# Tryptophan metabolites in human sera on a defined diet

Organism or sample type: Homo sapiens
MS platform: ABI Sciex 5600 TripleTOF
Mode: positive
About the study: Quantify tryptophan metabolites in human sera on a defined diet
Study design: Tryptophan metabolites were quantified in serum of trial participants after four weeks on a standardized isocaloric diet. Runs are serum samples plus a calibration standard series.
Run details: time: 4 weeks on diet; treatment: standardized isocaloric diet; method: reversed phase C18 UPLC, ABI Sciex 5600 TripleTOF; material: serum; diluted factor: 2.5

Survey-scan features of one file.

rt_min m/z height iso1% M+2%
15.26 306.278 3.4e3 - -
15.26 383.329 1.8e3 - -
15.26 237.249 1.6e3 - -
15.26 375.370 1.1e3 - -
15.30 409.309 5.0e3 21 -
15.30 321.280 1.1e3 - -
15.33 310.348 2.2e5 28 5
15.33 332.333 4.1e3 - -
15.33 293.320 4.1e3 25 -
15.33 333.321 3.3e3 28 -
15.33 309.370 2.2e3 - -
15.33 447.404 1.2e3 - -
15.37 349.318 3.7e3 - -
15.37 315.213 3.7e3 29 -
15.37 416.369 2.9e3 40 -
15.37 491.435 1.7e3 32 -
15.37 313.366 1.6e3 19 -
15.37 331.305 1.4e3 - -
15.37 389.316 1.4e3 26 -
15.41 482.387 5.2e4 25 -
15.41 401.341 6.5e3 - -
15.45 281.697 2.1e3 36 -
15.45 290.685 1.3e3 - -
15.49 254.278 1.4e4 21 -
15.49 309.241 1.4e3 16 -
15.53 277.249 1.1e3 - -
15.60 421.309 8.0e3 23 -
15.60 399.324 3.1e3 27 -
15.60 435.327 1.4e3 27 -
15.64 467.358 4.4e3 34 -
15.64 473.407 3.3e3 27 -
15.64 429.374 3.2e3 25 4
15.64 427.360 2.6e3 30 -
15.64 339.225 1.9e3 21 38
15.64 409.347 1.8e3 29 -
15.64 385.342 1.6e3 - -
15.68 283.297 6.8e4 22 3
15.68 265.284 4.7e4 21 3
15.68 247.271 9.6e3 21 4
15.68 213.209 2.7e3 17 -
15.68 199.191 2.6e3 22 -
15.68 380.258 2.2e3 27 44
15.68 227.227 2.2e3 - -
15.68 331.305 2.1e3 - -
15.68 185.174 2.1e3 16 -
15.68 171.156 1.7e3 13 -
15.68 441.352 1.5e3 - -
15.68 157.138 1.4e3 11 -
15.68 305.281 1.3e3 28 -
15.68 389.315 1.3e3 28 -
15.68 321.280 1.1e3 - -
15.72 348.331 1.1e4 36 -
15.72 242.276 1.1e4 - -
15.72 451.222 6.4e3 23 -
15.72 326.345 4.9e3 21 -
15.72 473.207 2.2e3 26 -
15.79 280.297 1.3e5 24 -
15.79 485.374 1.6e4 33 -
15.79 449.207 8.6e3 24 -
15.79 469.450 3.2e3 36 5
15.79 471.192 2.5e3 26 -
15.79 491.434 2.3e3 36 9
15.79 336.368 2.1e3 24 -
15.79 376.366 1.9e3 - -
15.83 308.332 2.8e3 - -
15.87 285.313 2.0e3 23 -
15.91 466.389 8.6e3 - -
16.02 280.297 1.5e5 31 3
16.02 263.268 2.1e4 21 -
16.02 245.255 5.4e3 22 -
16.02 279.415 1.4e3 - -
16.06 302.282 5.8e3 26 -
16.10 341.347 1.6e3 23 -
16.10 359.360 1.1e3 - -
16.14 310.348 2.0e4 22 3
16.22 268.295 4.3e3 18 -
16.25 54.012 1.3e4 - -
16.25 255.227 4.4e3 36 -
16.25 122.108 1.7e3 11 -
16.29 343.329 1.1e3 - -
16.41 283.297 4.1e3 21 -
16.41 265.283 2.7e3 24 -
16.45 355.328 1.2e3 26 -
16.48 380.325 3.2e3 30 -
16.48 499.392 2.3e3 - -
16.52 268.296 1.7e3 - -
16.56 435.326 2.1e3 26 -
16.60 487.423 3.4e3 - -
16.60 184.093 2.4e3 9 -
16.60 357.294 1.8e3 43 -
16.64 279.265 4.4e4 24 -
16.64 329.312 2.9e4 11 1
16.64 261.252 2.9e3 19 -
16.64 443.391 2.7e3 24 -
16.64 323.235 1.2e3 - -
16.68 338.383 9.8e4 28 4
16.68 328.303 2.6e3 38 -
16.68 474.528 2.6e3 35 6
16.68 481.411 1.6e3 - -
16.68 360.368 1.5e3 27 -
